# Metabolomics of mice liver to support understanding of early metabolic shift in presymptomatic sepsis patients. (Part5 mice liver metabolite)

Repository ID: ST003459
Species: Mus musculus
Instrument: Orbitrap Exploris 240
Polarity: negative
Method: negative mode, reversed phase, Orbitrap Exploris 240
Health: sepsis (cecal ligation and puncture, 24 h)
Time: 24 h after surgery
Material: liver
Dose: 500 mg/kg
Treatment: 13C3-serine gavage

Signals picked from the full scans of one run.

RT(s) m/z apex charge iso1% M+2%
717 238.937 2.4e5 - - -
717 241.914 1.1e5 - - -
717 209.834 1.1e5 - - -
717 127.942 5.9e4 - - -
717 223.951 5.7e4 - - -
717 656.715 1.6e5 - - -
717 223.902 1.5e5 - - -
717 88.933 7.3e4 - - -
718 102.933 7.9e4 - - -
719 219.951 1.5e5 - - -
719 197.902 6.3e4 - - -
720 190.934 8.1e4 - - -
720 410.812 5.4e4 - - -
720 212.921 5.2e4 - - -
721 87.925 5.3e4 - - -
721 660.710 3.8e5 - - -
721 527.808 3.6e5 - - -
721 338.874 3.1e5 - - -
721 498.785 1.8e5 - - -
721 132.923 1.6e5 - - -
721 597.790 1.5e5 - - -
721 350.858 1.5e5 - - -
721 183.856 1.3e5 - - -
721 201.859 1.1e5 - - -
721 561.865 1.1e5 - - -
721 262.858 9.6e4 - - -
721 228.908 9.5e4 - - -
721 175.962 9.1e4 - - -
721 615.712 9.0e4 - - -
721 678.796 8.3e4 - - -
721 496.790 6.5e4 - - -
721 114.949 6.1e4 - - -
721 356.130 5.1e4 - - -
723 247.902 1.1e5 - - -
725 191.860 7.7e4 - - -
727 161.850 1.3e5 - - -
729 115.921 2.8e5 - - -
729 200.859 2.1e5 - - -
729 132.923 1.9e5 - - -
729 98.939 1.7e5 - - -
729 524.300 7.6e4 - - -
729 202.929 6.6e4 - - -
730 606.039 5.9e4 - - -
731 201.867 5.6e4 - - -
731 436.284 5.3e4 - - -
731 660.710 7.9e4 - - -
732 102.933 6.5e4 - - -
736 219.951 1.2e5 - - -
737 134.895 1.2e5 - - -
737 242.888 1.1e5 - - -
737 500.785 9.5e4 - - -
737 462.878 7.3e4 - - -
741 141.913 5.2e4 - - -
742 102.949 3.7e5 - - -
744 487.170 1.2e5 1 31 -
744 474.193 3.1e5 1 25 -
744 454.135 2.5e5 1 18 52
744 477.141 9.3e4 - - -
744 102.934 7.6e4 - - -
746 200.859 2.5e5 - - -
746 515.823 2.1e5 - - -
746 219.951 1.4e5 - - -
746 145.923 1.4e5 - - -
746 183.856 1.2e5 - - -
746 527.808 1.1e5 - - -
746 500.784 9.5e4 - - -
746 83.931 5.9e4 - - -
746 201.866 5.2e4 - - -
749 143.932 5.1e4 - - -
754 338.874 2.7e5 - - -
754 527.808 2.2e5 - - -
754 660.710 2.2e5 - - -
754 498.784 1.3e5 - - -
754 350.858 1.1e5 - - -
754 597.790 9.5e4 - - -
754 561.865 8.1e4 - - -
754 262.858 6.6e4 - - -
754 678.797 6.3e4 - - -
755 164.836 5.7e4 - - -
756 240.872 1.4e5 - - -
759 191.932 5.6e4 - - -
759 738.768 5.4e4 - - -
759 747.692 5.2e4 - - -
760 162.934 5.6e4 - - -
762 102.933 7.2e4 - - -
764 219.951 9.9e4 - - -
766 219.951 1.2e5 - - -
773 102.934 7.1e4 - - -
773 222.901 5.4e4 - - -
774 212.921 6.2e4 - - -
775 305.860 5.5e4 - - -
775 171.886 5.3e4 - - -
775 175.962 6.5e4 - - -
779 766.054 3.5e5 - - -
779 546.195 8.1e4 - - -
779 491.183 7.4e4 - - -
779 610.095 5.5e4 - - -
780 429.267 2.7e5 1 22 -
780 487.170 2.4e5 1 26 -
780 620.123 1.5e5 1 35 32
